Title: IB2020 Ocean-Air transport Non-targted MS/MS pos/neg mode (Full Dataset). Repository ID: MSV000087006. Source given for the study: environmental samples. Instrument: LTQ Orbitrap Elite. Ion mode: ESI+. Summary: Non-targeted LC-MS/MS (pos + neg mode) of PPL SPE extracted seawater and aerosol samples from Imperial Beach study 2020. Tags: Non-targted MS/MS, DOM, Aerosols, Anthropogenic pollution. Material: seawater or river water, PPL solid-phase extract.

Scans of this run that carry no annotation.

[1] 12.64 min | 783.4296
peaks = {87.0464: 22, 270.9847: 98, 273.1786: 77, 288.9952: 23, 329.0260: 40, 555.2180: 999, 556.2218: 157, 783.4253: 462}

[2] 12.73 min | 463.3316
peaks = {239.0804: 145, 251.0806: 491, 350.1974: 930, 351.2054: 999, 363.2068: 60, 364.2085: 178, 445.3230: 28, 463.3327: 717}

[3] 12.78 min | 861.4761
peaks = {122.9337: 20, 270.9846: 158, 288.9936: 38, 301.2085: 64, 309.2369: 21, 323.1938: 102, 329.0257: 113, 519.7922: 29, 555.2153: 31, 583.2496: 999, 605.2324: 402, 612.9182: 20, 645.0662: 22, 861.4709: 675}

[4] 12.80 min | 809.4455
peaks = {89.9368: 35, 137.0239: 21, 230.9918: 49, 270.9849: 203, 273.1794: 71, 288.9956: 34, 299.1952: 122, 329.0264: 110, 479.2940: 24, 555.2185: 999, 555.2938: 21, 556.2209: 66, 581.2337: 862, 582.2377: 74, 809.4413: 799}

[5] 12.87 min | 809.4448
peaks = {89.9368: 37, 270.9852: 210, 273.1781: 108, 288.9963: 40, 299.1941: 129, 329.0258: 119, 479.2953: 30, 555.2186: 999, 581.2339: 825, 582.2285: 38, 809.4424: 823}

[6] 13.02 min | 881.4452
peaks = {67.0233: 41, 108.9683: 21, 136.8371: 21, 270.9852: 273, 288.9941: 73, 321.1794: 154, 323.1938: 194, 329.0255: 175, 329.9306: 24, 438.8332: 21, 583.5705: 23, 603.2184: 999, 604.2155: 41, 605.2339: 733, 606.2224: 41, 631.0425: 22, 762.0943: 22, 881.4432: 655}

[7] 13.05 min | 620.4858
peaks = {68.9424: 58, 86.0720: 24, 98.1254: 23, 120.0304: 27, 129.8384: 20, 185.2249: 22, 198.2546: 23, 263.9494: 22, 347.1057: 26, 348.2496: 999, 458.3088: 22, 620.4799: 966}

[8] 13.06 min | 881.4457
peaks = {67.0239: 38, 97.9370: 56, 105.0621: 38, 152.8481: 34, 252.0684: 34, 270.9843: 246, 288.9943: 81, 321.1775: 188, 323.1943: 180, 329.0270: 160, 435.3237: 34, 506.2549: 33, 603.2180: 999, 605.2330: 817, 824.5732: 41, 839.6650: 52, 857.4450: 34, 881.4380: 760}

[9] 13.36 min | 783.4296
peaks = {87.0466: 24, 230.9917: 20, 270.9849: 94, 272.8585: 26, 273.1794: 87, 285.2424: 26, 307.2246: 24, 325.2350: 68, 329.0270: 62, 347.2180: 51, 513.0010: 21, 555.2180: 999, 557.4146: 290, 783.4256: 470}

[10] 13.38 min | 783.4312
peaks = {170.9895: 25, 230.9937: 44, 270.9836: 97, 273.1797: 79, 285.2412: 50, 307.2244: 33, 325.2334: 87, 329.0263: 70, 329.2093: 27, 347.2187: 100, 555.2181: 999, 557.4153: 452, 783.4242: 489}

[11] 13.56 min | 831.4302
peaks = {67.0238: 26, 270.9849: 216, 273.1783: 73, 288.9945: 35, 321.1783: 121, 329.0262: 108, 555.2182: 999, 556.2219: 109, 603.2183: 599, 604.2232: 67, 831.4254: 670}

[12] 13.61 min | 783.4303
peaks = {121.0418: 23, 235.7684: 23, 265.8786: 26, 270.9826: 110, 273.1818: 62, 285.2415: 30, 307.2249: 36, 325.2346: 72, 347.2188: 35, 370.6613: 25, 454.9625: 24, 555.1390: 31, 555.2188: 999, 557.4140: 213, 664.1482: 25, 720.0987: 29, 783.4255: 457}

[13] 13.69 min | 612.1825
peaks = {91.0569: 427, 114.0727: 135, 167.0549: 330, 239.0942: 552, 240.0947: 186, 241.0911: 272, 285.0083: 221, 287.0099: 140, 299.0608: 402, 300.0614: 159, 301.0581: 331, 303.0188: 145, 355.0686: 637, 356.0693: 353, 357.0667: 999, 373.0780: 125, 375.0767: 218, 420.9911: 207}

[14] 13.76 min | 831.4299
peaks = {67.0238: 39, 230.9935: 29, 270.9847: 184, 273.1795: 95, 288.9967: 34, 321.1790: 117, 329.0268: 108, 555.2188: 999, 556.2195: 48, 603.2184: 639, 604.2179: 35, 619.8367: 20, 831.4266: 743}

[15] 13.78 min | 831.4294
peaks = {67.0239: 36, 230.9923: 31, 270.9851: 202, 273.1784: 82, 285.2423: 36, 288.9963: 35, 321.1801: 124, 329.0266: 96, 361.6842: 24, 555.2186: 999, 556.2147: 45, 603.2185: 701, 604.2169: 22, 831.4248: 728}

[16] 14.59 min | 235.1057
peaks = {111.0532: 171, 131.9742: 22, 147.0803: 29, 151.0385: 448, 151.0755: 24, 161.0958: 31, 175.0752: 29, 175.1112: 55, 179.1064: 44, 189.0909: 27, 189.1278: 30, 193.0863: 23, 193.1221: 18, 203.0702: 20, 207.1015: 19, 217.0853: 33, 217.1218: 50, 235.1061: 999}

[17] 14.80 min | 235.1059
peaks = {111.0530: 173, 151.0383: 480, 151.0744: 22, 157.1009: 18, 175.0745: 52, 175.1114: 42, 179.1060: 33, 189.0911: 30, 189.1259: 47, 193.0864: 20, 193.1212: 37, 203.1070: 20, 207.0534: 37, 207.1004: 21, 217.0841: 40, 217.1207: 63, 217.1582: 19, 235.1050: 999}

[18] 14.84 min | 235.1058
peaks = {111.0530: 166, 123.0792: 21, 151.0383: 520, 161.0950: 37, 175.0741: 51, 175.1111: 54, 179.1052: 39, 189.0894: 39, 189.1261: 39, 203.0690: 22, 203.1051: 28, 207.0527: 22, 207.1003: 23, 211.9265: 22, 217.0842: 33, 217.1209: 40, 217.1572: 30, 235.1042: 999}

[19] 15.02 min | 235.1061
peaks = {111.0532: 166, 147.1157: 17, 151.0384: 457, 161.0953: 24, 161.1319: 25, 175.0748: 44, 175.1109: 40, 175.1472: 24, 179.1057: 44, 189.0898: 22, 189.1266: 34, 193.0845: 17, 203.1049: 19, 207.1006: 22, 207.1370: 18, 217.0847: 32, 217.1210: 42, 235.1048: 999}

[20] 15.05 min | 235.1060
peaks = {111.0530: 184, 133.1010: 17, 151.0383: 518, 151.0741: 21, 161.1315: 23, 175.0750: 48, 175.1108: 41, 175.1479: 19, 179.1056: 56, 189.0903: 29, 189.1264: 27, 193.1210: 26, 203.1063: 18, 207.1004: 29, 207.1369: 16, 217.0844: 35, 217.1212: 53, 235.1047: 999}
